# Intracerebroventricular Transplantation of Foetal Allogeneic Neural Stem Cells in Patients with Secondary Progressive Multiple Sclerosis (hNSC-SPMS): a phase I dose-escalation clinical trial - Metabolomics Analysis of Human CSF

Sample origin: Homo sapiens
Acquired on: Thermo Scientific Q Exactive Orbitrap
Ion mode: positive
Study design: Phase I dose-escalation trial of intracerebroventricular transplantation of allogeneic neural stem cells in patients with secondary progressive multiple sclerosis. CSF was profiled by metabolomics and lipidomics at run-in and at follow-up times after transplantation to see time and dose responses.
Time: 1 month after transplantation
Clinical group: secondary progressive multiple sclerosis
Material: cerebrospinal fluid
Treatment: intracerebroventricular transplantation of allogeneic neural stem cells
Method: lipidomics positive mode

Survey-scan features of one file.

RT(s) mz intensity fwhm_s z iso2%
258 556.442 1.8e4 16 - -
258 241.173 1.7e4 63 - -
258 135.084 1.6e4 36 - -
259 418.223 1.7e5 87 1 -
259 467.262 1.2e5 86 - -
259 184.189 6.7e4 91 - -
259 478.281 6.0e4 81 - -
259 290.269 4.4e4 95 - -
259 525.189 3.9e4 63 1 -
259 441.176 3.8e4 46 1 -
259 184.170 3.5e4 92 - -
259 479.186 3.0e4 59 - -
259 470.135 2.5e4 49 - -
259 379.131 2.0e4 52 - -
259 158.154 2.0e4 77 - -
259 669.221 1.8e4 33 - -
259 517.211 1.8e4 26 - -
259 303.052 1.4e4 10 - -
261 130.159 1.3e5 100 1 -
261 243.119 3.8e4 46 - -
261 643.346 3.1e4 72 - -
261 570.458 2.4e4 106 - -
261 302.305 2.0e4 72 - -
261 170.165 2.0e4 85 - -
261 198.185 1.9e4 77 - -
261 240.103 1.8e4 33 - -
261 220.139 1.8e4 33 - -
261 271.227 1.6e4 21 - -
261 434.113 1.4e4 23 - -
262 262.150 1.8e5 46 - -
262 430.259 3.8e4 95 - -
262 397.142 2.2e4 79 - -
262 168.037 1.7e4 34 - -
262 211.194 1.6e4 46 - -
262 221.135 1.6e4 22 - -
262 453.117 1.5e4 26 - -
262 210.102 1.5e4 35 - -
262 244.103 1.5e4 18 - -
262 374.233 1.3e4 35 - -
263 169.170 2.3e5 90 - -
263 204.117 2.6e4 39 - -
263 528.323 1.7e4 63 - -
264 436.145 4.6e4 53 - -
264 526.282 2.5e4 81 - -
264 472.132 2.2e4 59 - -
264 221.160 1.6e4 16 - -
266 473.290 2.2e4 72 - -
266 546.400 1.3e4 12 - -
267 479.320 1.6e5 90 - -
267 290.082 7.8e4 66 - -
267 297.243 1.5e4 23 - -
268 438.379 2.7e4 142 - -
268 501.233 2.7e4 43 - -
268 444.151 1.8e4 42 - -
268 679.014 1.7e4 17 - -
268 540.447 1.5e4 10 - -
268 498.249 1.5e4 12 - -
270 239.101 3.0e4 43 - -
270 235.238 1.6e4 20 - -
270 217.042 1.2e4 12 - -
271 493.167 2.2e4 72 - -
271 590.427 1.6e4 18 - -
271 142.123 1.5e4 25 - -
272 342.178 2.2e4 72 - -
274 204.020 4.2e4 74 - -
274 490.316 3.2e4 83 - -
275 238.105 2.7e4 49 - -
275 463.163 2.2e4 17 - -
275 288.066 2.1e4 26 - -
275 794.447 1.7e4 17 - -
275 614.483 1.5e4 61 - -
276 642.343 6.5e4 86 - -
276 299.164 6.2e4 86 - -
276 468.265 2.4e4 76 - -
276 231.068 1.7e4 25 - -
276 220.170 1.7e4 66 - -
276 776.991 1.3e4 16 - -
277 424.364 1.8e4 30 - -
277 497.154 1.4e4 9 - -
279 192.110 6.1e4 87 - -
279 660.353 5.9e4 77 - -
279 221.098 2.3e4 46 - -
279 457.199 2.0e4 29 - -
280 155.154 2.9e5 96 1 -
280 485.273 2.6e5 85 1 -
280 251.164 2.5e5 96 - -
280 247.051 2.2e5 72 - -
280 141.139 1.1e5 87 - -
280 420.246 1.0e5 85 1 -
280 167.154 7.6e4 162 - -
280 341.175 7.3e4 86 - -
280 477.189 5.9e4 60 1 -
280 225.196 5.7e4 100 - -
280 263.152 3.0e4 40 - -
280 161.096 2.8e4 107 - -
280 257.168 2.8e4 128 - -
280 248.051 2.1e4 63 - -
280 419.207 2.0e4 66 - -
280 387.180 1.9e4 68 - -
280 266.120 1.6e4 30 - -
280 367.377 1.5e4 9 - -
280 556.443 1.4e4 17 - -
280 135.084 1.3e4 7 - -
281 274.274 5.8e4 126 - -
281 228.020 4.9e4 79 - -
281 437.237 3.5e4 70 - -
281 248.035 2.9e4 72 - -
281 512.416 1.8e4 77 - -
281 479.285 1.8e4 61 - -
281 171.113 1.5e4 16 - -
281 768.411 1.3e4 13 - -
283 435.142 1.4e5 55 - -
283 396.229 9.0e4 83 - -
283 212.037 3.0e4 35 - -
283 193.007 3.0e4 34 - -
283 433.109 2.9e4 49 - -
283 671.244 1.6e4 30 - -
283 469.093 1.4e4 12 - -
284 437.139 6.3e4 52 - -
284 451.120 5.7e4 40 1 -
284 271.051 5.1e4 68 - -
284 209.201 4.9e4 149 - -
284 478.138 4.5e4 40 - -
284 678.364 4.3e4 81 1 -
284 470.090 1.7e4 31 - -
284 399.166 1.7e4 40 - -
284 245.186 1.5e4 9 - -
285 459.187 1.1e5 40 1 -
285 236.073 7.2e4 12 - -
285 475.165 6.7e4 7 - -
285 204.090 5.8e4 42 - -
285 239.126 5.5e4 35 - -
285 255.104 4.9e4 5 - -
285 256.184 4.9e4 23 - -
285 199.039 4.3e4 14 - -
285 278.128 3.8e4 40 - -
285 264.148 3.5e4 49 - -
285 266.145 3.3e4 36 - -
285 550.629 3.2e4 39 - -
285 282.123 2.8e4 18 - -
285 222.065 2.8e4 12 - -
285 217.042 2.7e4 9 - -
285 213.057 2.3e4 34 - -
285 240.076 1.7e4 14 - -
287 181.029 2.5e5 7 - -
287 221.124 2.5e5 40 1 15
287 218.107 2.1e5 5 - -
287 175.064 2.1e5 5 - -
287 140.002 2.0e5 5 - -
287 235.122 1.9e5 7 - -
287 159.033 1.9e5 5 - -
287 218.070 1.7e5 35 - -
287 241.086 1.7e5 7 - -
287 237.138 1.6e5 7 - -
287 260.154 1.6e5 5 - -
287 301.045 1.5e5 5 - -
287 185.083 1.5e5 7 - -
287 161.066 1.5e5 8 - -
287 342.072 1.4e5 5 - -
287 319.056 1.4e5 5 - -
287 177.080 1.4e5 7 - -
287 217.111 1.4e5 5 - -
287 277.169 1.2e5 5 - -
287 158.049 1.2e5 5 - -
287 225.109 1.1e5 7 - -
287 326.094 1.1e5 5 - -
287 279.185 1.1e5 7 - -
287 237.101 1.0e5 8 - -
287 146.154 9.7e4 56 - -
287 216.091 9.5e4 5 - -
287 143.055 8.4e4 7 - -
287 303.078 8.2e4 5 - -
287 279.112 7.7e4 5 - -
287 249.254 7.2e4 7 - -
287 241.123 6.6e4 7 - -
287 258.138 6.3e4 5 - -
287 319.018 6.3e4 5 - -
287 201.097 6.3e4 5 - -
287 235.238 5.9e4 9 - -
287 176.983 5.9e4 7 - -
287 198.080 5.4e4 5 - -
287 247.114 5.3e4 10 - -
287 179.048 5.3e4 7 - -
287 496.340 5.2e4 5 - -
287 261.155 5.1e4 7 - -
287 238.061 4.9e4 5 - -
287 142.035 4.6e4 7 - -
287 179.077 4.4e4 5 - -
287 201.109 3.6e4 5 - -
287 195.054 3.6e4 7 - -
287 217.075 3.2e4 5 - -
287 524.372 3.0e4 7 - -
287 284.331 2.6e4 5 - -
287 368.426 2.3e4 5 - -
287 217.012 2.2e4 30 - -
288 181.015 1.8e5 7 - -
288 141.984 1.8e5 7 - -
288 178.050 1.8e5 7 - -
288 220.028 1.7e5 5 - -
288 165.051 1.5e5 7 - -
288 158.012 1.5e5 7 - -
288 161.015 1.3e5 5 - -
288 241.036 1.3e5 5 - -
288 140.986 1.2e5 7 - -
288 155.996 1.1e5 5 - -
288 197.022 1.1e5 5 - -
288 180.045 8.8e4 7 - -
288 175.985 8.8e4 7 - -
288 183.010 8.6e4 7 - -
288 140.996 8.6e4 5 - -
288 160.017 8.2e4 7 - -
288 157.975 7.8e4 7 - -
288 202.228 7.3e4 5 - -
288 216.053 7.3e4 5 - -
288 158.973 6.5e4 7 - -
288 160.007 6.1e4 5 - -
288 182.022 5.8e4 7 - -
288 237.064 5.4e4 7 - -
288 216.017 5.1e4 5 - -
288 221.160 4.8e4 5 - -
288 204.994 4.8e4 7 - -
288 183.048 4.3e4 5 - -
288 261.181 4.3e4 7 - -
288 222.005 3.9e4 4 - -
288 216.028 3.8e4 7 - -
288 202.129 3.8e4 5 - -
289 262.982 8.0e4 8 - -
289 175.001 5.8e4 5 - -
289 262.888 3.4e4 5 - -
289 240.028 3.0e4 5 - -
290 247.167 1.3e5 12 1 -
290 280.954 5.5e4 5 - -
290 154.120 5.5e4 9 - -
290 140.105 4.9e4 7 - -
290 146.165 4.6e4 5 - -
290 281.952 3.3e4 7 - -
290 362.958 3.2e4 5 - -
290 302.974 1.3e4 5 - -
292 164.921 6.3e4 9 - -
292 233.150 2.9e4 5 - -
